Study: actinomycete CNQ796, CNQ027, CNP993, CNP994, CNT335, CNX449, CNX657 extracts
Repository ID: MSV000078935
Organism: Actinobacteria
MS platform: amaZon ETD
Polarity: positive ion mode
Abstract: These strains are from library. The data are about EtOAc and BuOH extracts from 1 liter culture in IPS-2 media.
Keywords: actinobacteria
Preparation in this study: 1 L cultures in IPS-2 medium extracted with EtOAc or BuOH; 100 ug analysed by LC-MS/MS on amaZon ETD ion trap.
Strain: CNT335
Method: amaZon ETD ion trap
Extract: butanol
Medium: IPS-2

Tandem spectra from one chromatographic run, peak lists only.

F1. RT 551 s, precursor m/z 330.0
185.3,62.45;
199.3,26.44;
213.3,63.57;
213.5,11.71;
251.5,10.09;
256.0,14.67;
257.2,9.42;
271.2,20.45;
287.0,11.42;
288.0,23.41;
289.0,26.54;
304.1,12.79;
305.9,15.19;
306.9,14.50;
309.4,10.97;
310.2,19.15;
311.1,59.13;
312.2,31.15;
313.3,100.00;
313.5,22.90;
316.4,14.26;
320.0,14.12

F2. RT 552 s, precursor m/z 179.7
136.4,11.04;
137.5,100.00;
137.8,22.11;
138.3,12.08;
141.4,8.91;
143.6,5.53;
145.4,4.34;
148.4,7.63;
157.8,4.88;
160.2,6.18;
161.2,10.02;
162.0,5.29;
167.3,5.73

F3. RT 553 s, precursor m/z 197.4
111.7,25.93;
113.5,22.11;
127.4,25.68;
134.6,19.75;
137.6,18.87;
153.7,29.32;
154.4,22.34;
155.2,51.32;
157.0,40.06;
160.9,11.24;
168.2,41.04;
169.3,27.37;
173.8,32.23;
175.4,20.19;
178.1,100.00;
178.4,16.59;
179.2,67.53;
180.2,97.17;
181.3,91.31;
182.2,23.27;
186.3,20.63;
186.8,31.81

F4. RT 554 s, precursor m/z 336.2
117.6,17.25;
209.9,45.34;
219.5,27.71;
232.1,19.07;
239.0,25.85;
261.2,31.59;
275.3,27.73;
276.1,21.24;
277.5,18.07;
278.2,28.39;
289.3,17.19;
290.0,27.47;
290.4,21.68;
295.5,47.49;
301.1,27.32;
310.2,31.52;
317.1,77.49;
318.2,100.00;
318.4,24.35;
319.2,64.40;
320.8,17.88;
326.5,49.12

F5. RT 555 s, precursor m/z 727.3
347.0,33.72;
494.8,30.74;
503.0,50.78;
504.0,45.51;
514.2,36.06;
518.1,73.34;
547.1,31.37;
580.9,35.45;
597.8,43.48;
610.0,39.58;
643.9,53.47;
651.7,75.83;
653.9,37.38;
675.9,31.32;
682.6,40.62;
689.0,100.00;
689.7,48.34;
690.6,76.46;
691.3,34.55;
691.8,99.37;
709.4,32.62;
710.0,54.93

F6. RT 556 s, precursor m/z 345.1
199.4,29.96;
213.3,64.21;
227.3,36.60;
228.3,54.88;
283.3,31.88;
284.0,37.82;
284.5,31.76;
298.1,59.23;
300.1,30.35;
300.5,50.05;
303.0,31.86;
314.1,49.19;
319.4,25.51;
321.9,24.57;
323.0,39.36;
323.8,31.15;
326.3,82.23;
327.2,100.00;
327.5,37.60;
328.1,93.31;
337.4,33.15;
341.8,28.17

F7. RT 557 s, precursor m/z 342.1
199.3,29.05;
227.2,83.84;
244.1,30.35;
281.9,34.03;
283.1,48.66;
285.2,24.69;
294.1,57.62;
296.2,24.13;
297.1,55.66;
298.0,76.46;
300.0,36.94;
306.0,63.87;
309.2,24.22;
314.0,30.69;
315.3,26.42;
319.1,66.11;
320.0,37.43;
323.2,88.23;
324.1,100.00;
325.0,58.50;
325.3,37.21;
331.5,31.25

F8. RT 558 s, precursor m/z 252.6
136.4,100.00;
136.7,15.60;
169.3,13.96;
173.3,15.53;
175.5,17.65;
179.4,38.65;
183.5,13.66;
190.1,27.25;
193.3,28.39;
199.3,33.25;
210.2,24.63;
211.0,14.69;
215.1,21.59;
216.1,35.74;
224.2,21.66;
230.3,21.68;
233.2,73.54;
234.1,23.69;
235.0,75.68;
236.1,28.56;
237.1,51.12;
244.3,16.98

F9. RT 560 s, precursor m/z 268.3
136.4,100.00;
136.7,12.08;
152.4,12.03;
152.8,9.64;
153.3,7.82;
165.6,5.18;
205.3,6.04;
208.2,8.07;
211.2,6.98;
216.6,18.29;
217.0,8.27;
223.1,12.10;
228.1,8.86;
239.2,7.78;
240.1,5.39;
242.3,9.56;
249.2,16.85;
249.5,5.28;
250.1,8.19;
251.2,16.77;
253.4,6.41;
257.5,8.64

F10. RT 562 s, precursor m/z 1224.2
878.1,4.49;
1040.1,11.44;
1041.1,4.01;
1222.1,100.00;
1222.4,40.75;
1223.9,5.48

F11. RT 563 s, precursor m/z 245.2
120.5,53.22;
130.5,22.80;
131.6,12.93;
138.6,14.61;
142.4,19.68;
147.1,11.49;
160.3,24.23;
181.3,14.67;
184.8,25.83;
185.3,14.06;
186.2,13.12;
191.4,12.76;
199.2,90.14;
201.4,23.71;
206.2,19.08;
209.0,14.76;
212.3,11.85;
216.2,35.25;
217.2,84.42;
226.3,60.64;
227.2,100.00;
229.3,26.49

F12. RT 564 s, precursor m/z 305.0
113.4,9.13;
179.1,22.67;
188.3,9.16;
189.1,12.07;
215.3,13.00;
216.3,14.37;
231.2,10.66;
253.1,18.87;
257.4,10.38;
258.3,14.79;
259.2,17.43;
260.0,28.86;
262.8,8.62;
269.1,32.40;
276.2,23.02;
278.9,11.51;
285.2,25.83;
286.3,11.02;
287.2,100.00;
288.1,30.59;
294.4,11.05;
295.8,9.64

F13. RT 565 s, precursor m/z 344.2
185.4,42.07;
213.4,85.69;
214.4,22.18;
285.2,34.99;
286.0,28.37;
296.3,25.39;
302.8,29.49;
304.0,25.37;
307.1,27.86;
308.1,28.86;
317.1,33.59;
320.2,29.05;
321.9,35.01;
323.1,42.07;
323.9,23.83;
325.3,50.88;
326.2,69.92;
327.4,100.00;
327.7,39.45;
328.1,29.88;
329.9,28.30;
334.3,41.09

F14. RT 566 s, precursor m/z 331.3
171.4,23.27;
185.3,13.28;
199.3,57.32;
201.3,12.81;
213.3,65.87;
213.5,20.51;
215.4,17.54;
227.5,12.18;
261.5,14.58;
284.2,12.22;
286.3,13.90;
287.2,20.17;
290.1,14.31;
300.0,22.22;
310.8,15.82;
312.1,51.81;
312.4,13.57;
313.3,100.00;
313.5,22.72;
314.2,41.46;
315.1,14.54;
323.5,24.95

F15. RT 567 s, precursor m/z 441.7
214.2,39.67;
271.3,34.42;
310.1,37.11;
312.2,33.94;
313.1,38.23;
336.1,37.79;
338.3,48.85;
357.1,33.94;
367.0,37.48;
374.3,40.87;
379.1,50.34;
382.8,75.54;
394.2,48.73;
396.4,46.39;
404.1,50.78;
406.0,59.38;
407.0,40.97;
412.9,39.99;
423.3,100.00;
423.6,37.35;
424.3,51.56;
425.3,61.23

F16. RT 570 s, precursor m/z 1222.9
716.1,2.17;
858.0,1.55;
878.1,5.71;
1040.1,21.13;
1040.4,2.38;
1223.0,100.00;
1223.2,15.91

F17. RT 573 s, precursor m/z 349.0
187.8,19.02;
217.3,19.24;
233.2,31.98;
261.1,25.02;
269.1,21.37;
295.3,19.20;
304.9,24.66;
313.0,70.85;
315.4,20.00;
320.1,17.87;
322.9,38.33;
325.1,19.48;
327.3,29.74;
329.2,61.28;
329.9,29.05;
331.1,82.28;
332.1,100.00;
332.6,22.80;
333.0,17.14;
336.9,18.84;
338.8,21.55;
340.3,27.76

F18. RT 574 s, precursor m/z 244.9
113.3,4.87;
120.5,5.97;
132.5,4.89;
170.3,4.52;
171.4,5.46;
179.4,10.66;
181.4,8.81;
197.3,18.58;
198.1,7.23;
199.2,10.89;
200.3,5.70;
201.2,7.17;
205.2,6.77;
208.1,10.36;
225.2,100.00;
226.2,14.78;
226.4,7.00;
227.2,26.98;
227.5,8.72;
228.3,8.03;
229.2,15.15;
231.6,11.01

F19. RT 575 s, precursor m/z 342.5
199.4,34.45;
213.3,18.10;
221.1,22.05;
227.3,34.77;
294.1,20.79;
296.2,21.56;
297.1,30.69;
299.9,28.61;
301.0,22.02;
302.0,20.75;
305.0,16.22;
306.2,100.00;
309.1,18.35;
313.9,26.46;
319.1,60.74;
323.1,37.33;
324.2,68.95;
325.2,90.04;
325.6,21.35;
326.2,60.50;
326.4,15.93;
327.2,43.21

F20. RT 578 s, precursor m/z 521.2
259.1,36.91;
279.0,36.01;
300.2,53.08;
339.8,45.65;
347.0,54.93;
357.8,37.84;
380.5,43.02;
404.8,35.82;
417.8,42.97;
459.0,57.28;
472.0,57.52;
483.7,85.50;
485.1,89.06;
487.1,35.94;
493.5,42.36;
494.3,71.48;
501.5,100.00;
502.3,51.37;
503.2,92.43;
504.2,96.92;
504.6,57.96;
505.1,52.29

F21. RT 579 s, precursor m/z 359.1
116.4,30.47;
208.4,25.88;
228.2,29.37;
230.4,23.54;
236.8,22.53;
264.5,50.24;
276.6,40.04;
299.5,28.12;
304.3,34.91;
318.9,71.83;
320.0,23.39;
324.1,21.83;
331.2,22.27;
332.4,33.96;
335.8,22.75;
339.3,44.46;
340.1,71.58;
341.1,100.00;
341.4,38.94;
342.1,60.55;
348.8,28.30;
349.5,23.72

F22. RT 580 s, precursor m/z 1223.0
716.0,2.51;
878.1,10.93;
879.2,3.43;
1040.1,37.51;
1040.4,3.86;
1041.1,4.55;
1222.9,100.00;
1223.2,40.54

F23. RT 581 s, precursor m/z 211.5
130.6,19.74;
138.5,11.88;
151.4,37.13;
152.2,45.63;
155.3,23.27;
163.0,16.86;
166.8,11.09;
168.5,26.93;
169.1,25.46;
171.2,15.69;
173.1,72.56;
179.1,15.75;
180.2,21.24;
183.3,100.00;
183.5,41.89;
188.3,66.46;
189.0,11.15;
192.1,40.80;
193.2,70.36;
194.3,34.94;
195.1,39.06;
201.5,48.97

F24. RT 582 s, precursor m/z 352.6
217.3,4.77;
231.4,4.75;
293.2,5.22;
310.1,5.96;
329.4,100.00;
329.6,14.76;
330.4,19.21;
330.7,10.63;
331.2,4.75;
332.5,4.17;
333.1,8.34;
334.2,6.33;
335.1,5.17;
336.1,7.61

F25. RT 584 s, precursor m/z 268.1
136.4,100.00;
136.7,14.90;
137.3,8.65;
151.3,23.74;
152.3,19.70;
153.5,8.04;
155.3,8.84;
193.1,10.45;
208.0,8.87;
217.1,12.57;
223.3,9.36;
224.2,8.86;
227.1,10.80;
231.3,16.41;
233.4,17.33;
238.0,8.51;
249.2,37.70;
250.2,12.01;
251.2,29.08;
252.0,8.47;
258.7,8.84;
264.1,8.25

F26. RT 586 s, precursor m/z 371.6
133.6,14.86;
197.3,17.03;
226.9,10.31;
249.1,13.38;
257.2,8.59;
259.3,8.49;
284.1,15.89;
288.2,14.64;
307.1,22.73;
312.1,22.18;
317.1,15.43;
326.1,11.47;
334.1,86.57;
334.8,10.31;
336.1,41.24;
337.2,9.98;
343.2,16.78;
352.1,28.08;
353.1,43.51;
355.1,100.00;
356.0,13.78;
362.7,9.53

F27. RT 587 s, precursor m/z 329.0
171.3,32.37;
185.3,31.13;
187.4,24.05;
199.3,39.38;
213.2,45.63;
213.5,16.55;
267.3,34.28;
271.2,26.22;
284.3,21.30;
285.1,17.70;
285.5,17.10;
285.9,22.22;
286.9,33.13;
300.2,16.66;
306.1,17.11;
309.3,18.90;
310.1,100.00;
311.1,42.24;
312.1,37.72;
313.1,20.34;
318.1,20.42;
329.3,31.20

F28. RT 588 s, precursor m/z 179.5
106.5,5.33;
135.4,11.02;
137.5,100.00;
137.8,11.96;
138.2,4.32;
145.1,19.51;
154.5,4.31;
155.1,8.59;
158.5,6.22;
159.2,7.33;
160.4,12.34;
161.3,7.48;
164.2,5.52;
169.4,6.71;
169.9,5.55

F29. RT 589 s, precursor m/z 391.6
149.2,100.00;
190.3,46.75;
204.1,44.09;
261.1,28.74;
277.2,27.12;
278.2,28.17;
279.1,51.17;
287.0,31.57;
310.9,26.17;
317.5,42.65;
335.2,26.81;
345.1,39.33;
346.1,37.04;
347.1,32.20;
348.1,39.45;
355.1,25.83;
356.0,44.34;
367.1,37.08;
372.0,54.30;
373.2,56.05;
374.1,35.01;
375.1,36.65

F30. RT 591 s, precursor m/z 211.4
138.8,22.90;
145.9,34.50;
151.3,17.40;
166.2,27.44;
168.2,25.83;
169.1,14.82;
171.2,14.81;
172.1,34.50;
172.7,30.59;
173.1,61.28;
174.4,19.85;
175.3,25.56;
177.3,21.64;
182.2,13.38;
182.7,23.27;
183.3,100.00;
184.3,50.83;
192.3,13.67;
193.1,57.62;
194.3,66.85;
201.2,34.77;
208.3,13.48

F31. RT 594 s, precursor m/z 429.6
209.1,16.83;
217.3,10.99;
247.2,20.42;
318.9,17.96;
321.0,11.90;
325.3,17.30;
354.0,11.12;
359.1,14.66;
384.1,9.42;
385.3,10.57;
390.9,9.41;
391.9,12.72;
392.9,11.63;
393.5,16.89;
394.0,14.94;
395.4,40.94;
396.0,9.35;
410.3,14.26;
411.4,100.00;
412.4,20.76;
412.7,11.32;
413.4,50.68

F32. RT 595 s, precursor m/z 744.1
255.1,22.95;
269.0,42.36;
299.1,49.07;
300.1,46.36;
358.9,23.33;
367.1,26.73;
429.1,47.71;
430.1,53.86;
503.1,41.92;
504.1,90.04;
505.1,44.17;
509.3,23.01;
591.4,29.13;
660.4,23.40;
661.6,100.00;
663.5,27.39;
674.0,35.60;
677.6,51.17;
706.9,24.87;
707.7,25.39;
708.9,32.25;
726.6,28.15

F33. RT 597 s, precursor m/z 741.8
267.0,20.31;
269.1,19.34;
281.1,21.88;
299.1,100.00;
300.1,33.33;
355.0,20.41;
359.1,23.90;
369.1,34.86;
415.1,23.97;
429.1,55.03;
503.2,76.07;
505.1,20.87;
529.9,21.81;
624.0,24.85;
640.3,32.62;
656.4,20.56;
668.0,19.96;
687.4,17.25;
695.4,20.10;
703.8,23.65;
704.8,40.48;
705.6,27.95

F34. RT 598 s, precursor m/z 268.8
136.4,100.00;
136.6,17.16;
137.3,10.01;
152.3,20.80;
153.5,10.11;
182.3,7.09;
189.1,7.59;
205.2,8.69;
210.4,9.44;
219.2,9.25;
221.0,7.36;
222.2,16.60;
223.3,27.47;
227.1,8.41;
236.1,10.34;
239.3,7.45;
249.1,21.91;
250.2,24.10;
251.3,29.39;
252.1,19.52;
253.2,17.08;
258.1,18.07

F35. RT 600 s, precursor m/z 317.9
185.3,100.00;
205.3,44.82;
227.2,16.03;
228.2,18.23;
240.4,15.30;
254.0,17.96;
258.1,18.02;
259.2,38.72;
273.3,14.99;
276.3,18.27;
281.2,25.39;
288.2,18.48;
290.1,14.86;
293.3,15.38;
298.2,39.75;
299.3,77.98;
300.1,48.32;
301.2,41.97;
301.4,15.21;
302.2,36.47;
304.7,14.53;
307.5,23.54

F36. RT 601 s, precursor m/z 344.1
185.2,38.33;
199.4,44.70;
213.3,100.00;
227.3,82.96;
237.2,22.01;
240.2,12.18;
257.2,13.38;
259.0,11.88;
277.6,13.99;
283.0,11.99;
286.4,14.49;
298.2,17.16;
300.2,13.83;
301.1,19.69;
304.1,25.12;
321.1,19.70;
324.5,16.88;
325.1,24.35;
326.1,24.45;
327.2,86.18;
327.5,18.57;
333.1,12.60

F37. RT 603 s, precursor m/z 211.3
104.5,14.95;
138.4,22.73;
141.3,14.77;
151.2,13.35;
166.4,13.55;
167.2,19.20;
169.2,16.69;
170.4,15.50;
171.2,12.05;
173.1,61.23;
173.7,26.56;
175.3,12.31;
176.3,13.62;
181.4,12.78;
182.3,20.23;
183.3,100.00;
190.0,11.88;
192.2,31.23;
193.2,46.97;
194.3,55.27;
195.0,60.89;
200.3,12.10

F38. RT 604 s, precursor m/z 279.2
120.5,59.38;
121.4,15.03;
137.4,13.84;
147.2,22.80;
166.3,48.54;
167.4,25.27;
220.3,16.14;
221.1,34.59;
225.3,24.68;
231.8,17.27;
233.2,100.00;
235.1,15.44;
237.0,31.57;
239.9,20.64;
245.4,14.66;
249.4,14.70;
251.5,16.28;
260.1,32.42;
261.2,46.56;
261.4,13.50;
262.0,35.50;
264.1,32.93

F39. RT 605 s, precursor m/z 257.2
109.9,16.75;
131.3,14.75;
149.5,14.70;
154.5,12.28;
172.4,29.66;
187.2,18.15;
188.3,34.77;
197.5,11.14;
211.2,10.93;
213.3,21.48;
214.2,14.25;
215.3,26.05;
217.0,10.60;
221.2,22.92;
226.3,12.27;
229.1,54.93;
238.0,61.38;
238.4,12.08;
239.1,100.00;
240.3,12.05;
241.2,44.43;
247.8,9.78

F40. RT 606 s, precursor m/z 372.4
232.3,10.87;
261.4,14.99;
274.1,25.32;
280.1,28.25;
299.3,14.16;
300.0,12.26;
301.0,13.26;
334.9,18.04;
336.1,34.59;
338.0,17.00;
344.0,21.45;
345.3,11.68;
350.1,20.83;
353.1,63.43;
353.3,10.53;
354.1,37.45;
354.4,21.04;
355.1,100.00;
355.4,11.30;
356.1,62.35;
357.1,13.79;
362.6,16.44

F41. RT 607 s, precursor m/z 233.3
131.3,18.03;
132.6,23.83;
141.1,33.13;
149.3,13.12;
174.1,16.89;
188.2,23.40;
189.4,26.76;
190.0,31.98;
191.2,57.52;
192.1,23.21;
193.1,16.76;
194.2,21.84;
197.3,32.86;
200.1,27.88;
206.1,15.58;
207.2,24.02;
209.3,20.61;
211.0,17.11;
214.1,45.41;
215.2,100.00;
216.1,17.25;
217.2,57.08

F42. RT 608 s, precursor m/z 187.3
115.3,32.71;
115.7,17.99;
122.4,8.97;
125.6,10.12;
127.4,59.42;
127.7,10.78;
134.1,7.97;
136.2,27.37;
142.5,8.53;
146.1,16.33;
159.3,17.97;
161.0,8.78;
164.1,61.08;
165.8,8.42;
168.5,16.78;
169.4,100.00;
169.7,18.01;
170.3,10.32;
171.2,19.82;
172.1,8.26;
175.3,20.09;
179.5,16.85

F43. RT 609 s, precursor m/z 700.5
376.1,31.23;
391.0,27.91;
418.0,33.25;
452.8,37.48;
505.9,31.67;
538.8,27.51;
591.6,29.74;
603.0,51.76;
632.9,32.96;
633.6,27.54;
637.5,31.35;
638.5,35.91;
647.1,42.48;
654.0,38.65;
663.0,100.00;
663.9,50.63;
664.1,38.70;
677.9,91.02;
680.2,50.83;
681.0,35.21;
682.3,31.30;
693.4,27.83

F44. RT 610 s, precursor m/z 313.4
212.8,33.30;
242.0,41.48;
252.8,36.50;
253.3,42.70;
254.4,52.25;
256.2,46.58;
257.3,38.72;
268.1,44.65;
271.3,37.62;
272.1,37.21;
275.1,70.65;
284.2,31.81;
289.8,47.63;
292.0,38.16;
294.3,44.38;
295.2,100.00;
296.1,88.48;
297.1,35.69;
302.6,31.71;
304.7,35.35;
306.3,36.11;
313.1,45.80

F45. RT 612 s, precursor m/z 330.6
185.4,21.39;
199.3,42.36;
213.2,33.13;
266.0,17.09;
274.3,14.21;
284.1,17.79;
285.0,15.71;
286.1,18.26;
287.1,25.59;
292.9,17.60;
298.2,20.36;
301.9,21.55;
305.9,18.42;
307.9,23.44;
311.2,53.27;
312.2,22.55;
313.2,100.00;
313.4,27.88;
314.2,52.73;
316.1,20.23;
322.3,20.02;
328.9,18.98

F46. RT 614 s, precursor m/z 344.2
185.3,69.92;
199.4,17.50;
200.3,15.56;
213.3,87.65;
214.4,19.64;
227.3,25.66;
228.2,17.93;
230.3,14.82;
233.2,13.18;
241.1,15.48;
282.5,12.46;
283.3,16.82;
293.8,12.33;
309.0,36.94;
311.2,16.36;
321.0,25.44;
325.2,51.90;
326.0,18.69;
327.2,100.00;
327.5,19.59;
328.0,17.32;
335.5,16.92

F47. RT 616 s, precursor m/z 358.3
116.5,27.42;
225.3,17.81;
226.2,20.18;
227.4,38.70;
229.2,22.68;
245.2,20.15;
246.8,22.83;
249.9,22.24;
253.3,18.54;
288.1,17.97;
298.2,18.52;
313.3,17.57;
313.9,20.67;
316.1,26.51;
321.1,27.42;
325.2,20.00;
329.0,18.32;
339.1,100.00;
340.2,39.11;
341.3,45.48;
342.0,34.69;
348.3,17.58

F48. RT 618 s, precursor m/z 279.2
120.5,75.78;
121.5,24.13;
147.5,29.37;
149.3,33.64;
166.3,94.38;
167.2,24.39;
197.2,37.06;
204.2,34.13;
206.1,22.53;
216.3,29.64;
219.1,28.25;
233.3,100.00;
234.3,26.56;
237.1,34.81;
237.3,23.27;
249.1,34.84;
258.2,25.39;
260.0,55.18;
261.2,46.00;
262.1,73.83;
263.2,41.99;
264.6,23.40

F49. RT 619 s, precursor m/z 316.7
157.4,57.23;
183.1,17.38;
185.3,100.00;
185.6,27.37;
188.2,16.56;
199.4,14.82;
205.2,17.07;
253.2,24.48;
256.5,18.30;
258.2,32.98;
259.3,56.49;
271.2,14.95;
272.2,31.54;
276.1,26.88;
293.6,16.92;
297.2,25.54;
298.2,29.10;
298.4,17.70;
299.0,33.03;
299.4,47.27;
300.2,52.44;
307.8,17.76

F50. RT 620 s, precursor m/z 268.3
136.4,100.00;
137.5,16.94;
141.9,26.15;
151.4,28.56;
167.6,15.34;
182.1,15.30;
183.3,31.54;
211.2,27.00;
221.2,21.26;
223.1,25.83;
224.0,20.46;
225.0,19.62;
227.1,19.10;
228.1,18.71;
233.1,33.23;
239.2,45.56;
249.2,44.97;
250.2,34.52;
251.2,56.49;
251.8,17.72;
252.3,23.73;
253.2,15.23

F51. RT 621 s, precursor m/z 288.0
135.5,9.13;
156.5,11.76;
168.6,32.32;
185.2,12.51;
199.2,14.79;
200.3,23.83;
202.5,22.25;
228.3,28.44;
241.2,100.00;
242.1,20.07;
242.6,11.85;
243.3,25.44;
253.1,17.68;
263.8,16.54;
268.1,22.36;
269.2,30.91;
269.4,18.79;
270.1,52.49;
271.3,87.01;
273.0,16.87;
278.2,43.99;
288.0,10.52

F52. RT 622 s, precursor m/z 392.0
149.4,75.49;
167.2,27.61;
204.2,48.80;
259.1,32.52;
261.1,37.40;
263.1,25.68;
279.1,100.00;
301.2,43.99;
306.0,25.68;
310.3,49.95;
326.3,37.23;
330.9,40.09;
336.5,27.98;
351.9,55.37;
353.0,30.86;
358.2,44.75;
360.8,49.49;
372.1,59.28;
373.2,75.98;
374.2,94.87;
375.2,27.98;
376.2,37.62

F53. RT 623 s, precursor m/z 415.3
281.4,29.57;
282.1,28.15;
300.4,41.43;
315.3,28.00;
335.1,32.96;
339.4,40.55;
341.1,35.62;
345.1,28.42;
346.9,31.35;
350.9,38.06;
356.4,28.10;
371.3,34.55;
381.1,29.22;
395.4,49.12;
395.8,36.89;
396.4,94.34;
397.2,100.00;
397.7,30.20;
398.2,58.74;
399.2,60.50;
406.3,46.70;
415.5,45.04

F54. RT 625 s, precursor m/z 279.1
120.5,90.09;
120.9,14.45;
149.4,23.40;
166.3,100.00;
167.1,17.13;
191.2,15.39;
205.1,18.12;
222.3,15.67;
224.1,20.51;
232.2,17.90;
233.3,50.68;
234.3,15.04;
235.3,21.80;
237.0,68.12;
238.2,55.71;
250.3,20.19;
255.0,37.50;
258.1,22.42;
260.2,31.13;
261.2,53.52;
262.2,48.88;
263.2,27.91

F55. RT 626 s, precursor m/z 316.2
142.3,12.61;
157.3,60.40;
185.3,100.00;
185.6,17.94;
227.2,15.33;
253.2,19.40;
255.2,21.40;
270.2,17.55;
271.5,17.94;
272.1,13.53;
273.8,23.28;
274.9,13.26;
283.2,18.05;
287.3,18.90;
291.8,13.50;
293.0,12.94;
297.1,16.70;
298.2,38.62;
299.1,59.28;
299.6,27.12;
299.8,12.43;
306.1,12.94

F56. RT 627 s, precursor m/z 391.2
149.3,54.54;
167.3,29.13;
215.1,28.39;
225.5,24.84;
228.5,23.99;
260.3,34.62;
279.3,100.00;
311.3,27.59;
314.3,24.15;
331.1,28.05;
354.3,23.62;
359.3,30.49;
362.1,34.74;
363.0,26.98;
371.9,61.52;
372.2,25.05;
373.1,49.07;
373.4,34.40;
374.2,37.87;
374.5,30.44;
375.1,47.61;
384.0,28.56

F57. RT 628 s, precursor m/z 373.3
153.3,16.85;
205.2,15.78;
243.2,31.18;
278.1,18.41;
281.1,16.08;
285.2,16.64;
290.0,21.59;
298.0,21.77;
327.2,25.27;
328.2,14.11;
331.0,14.21;
336.1,22.68;
337.1,24.78;
343.1,23.90;
352.1,14.90;
354.1,100.00;
355.2,72.66;
355.4,14.78;
356.1,39.72;
356.3,14.84;
357.2,27.64;
367.6,22.46

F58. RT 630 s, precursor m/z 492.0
267.1,37.01;
271.3,31.27;
295.4,35.13;
370.4,37.87;
376.2,28.83;
399.0,29.54;
402.9,30.25;
432.6,25.29;
445.1,30.54;
447.2,40.62;
449.1,31.45;
450.0,27.27;
454.2,56.79;
454.8,96.04;
456.1,30.27;
463.5,79.44;
472.5,75.49;
473.2,47.49;
474.0,37.38;
474.5,27.34;
475.6,100.00;
482.2,31.79

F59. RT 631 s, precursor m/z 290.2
158.4,16.35;
184.2,17.03;
185.3,19.51;
190.0,19.91;
196.1,27.27;
235.3,14.61;
243.4,20.91;
245.0,35.25;
246.3,20.62;
246.9,18.71;
249.0,34.11;
261.5,29.39;
262.5,15.97;
266.1,17.54;
267.0,37.48;
268.6,15.87;
271.3,44.34;
271.5,23.72;
272.3,91.02;
273.1,100.00;
273.9,35.69;
276.6,18.19

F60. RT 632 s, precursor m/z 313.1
157.5,20.12;
166.3,20.90;
183.0,25.12;
183.4,20.43;
187.2,29.91;
195.0,21.73;
239.9,29.74;
241.1,23.38;
253.2,94.87;
253.4,22.77;
254.2,34.89;
268.1,22.49;
276.3,23.19;
284.0,20.96;
291.1,30.13;
292.0,34.08;
294.2,63.09;
295.1,100.00;
295.9,20.20;
296.4,27.86;
297.6,26.00;
306.1,23.55

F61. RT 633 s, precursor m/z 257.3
141.5,35.08;
155.4,36.21;
185.1,35.86;
187.3,31.42;
196.3,19.09;
201.5,22.66;
213.2,18.57;
215.1,34.28;
216.3,26.03;
225.2,19.42;
227.3,18.32;
228.2,22.01;
229.1,32.18;
237.4,19.25;
238.2,31.42;
238.4,38.53;
239.2,100.00;
240.3,26.46;
241.2,71.53;
250.8,51.61;
257.0,38.67;
257.4,30.15

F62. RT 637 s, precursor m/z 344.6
185.3,61.62;
185.6,10.61;
186.3,12.95;
199.3,14.12;
213.3,100.00;
213.5,18.93;
227.2,37.89;
228.3,8.50;
267.1,7.67;
282.2,11.71;
284.5,11.38;
297.2,10.31;
299.1,15.17;
301.2,7.84;
311.5,8.36;
321.1,8.06;
325.2,32.10;
326.2,50.98;
327.3,36.60;
328.2,13.01;
329.1,7.90;
336.8,10.58

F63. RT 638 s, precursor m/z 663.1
318.3,7.68;
339.5,5.98;
453.7,7.92;
495.2,58.54;
496.3,30.98;
551.4,100.00;
551.6,12.68;
552.4,24.85;
553.3,7.15;
577.1,10.22;
607.5,59.03;
607.7,19.46;
608.5,31.47;
613.0,6.81;
615.8,7.60;
625.9,15.21;
627.9,13.27;
634.0,6.65;
642.4,18.14;
644.3,7.28;
645.3,12.46;
652.5,5.93
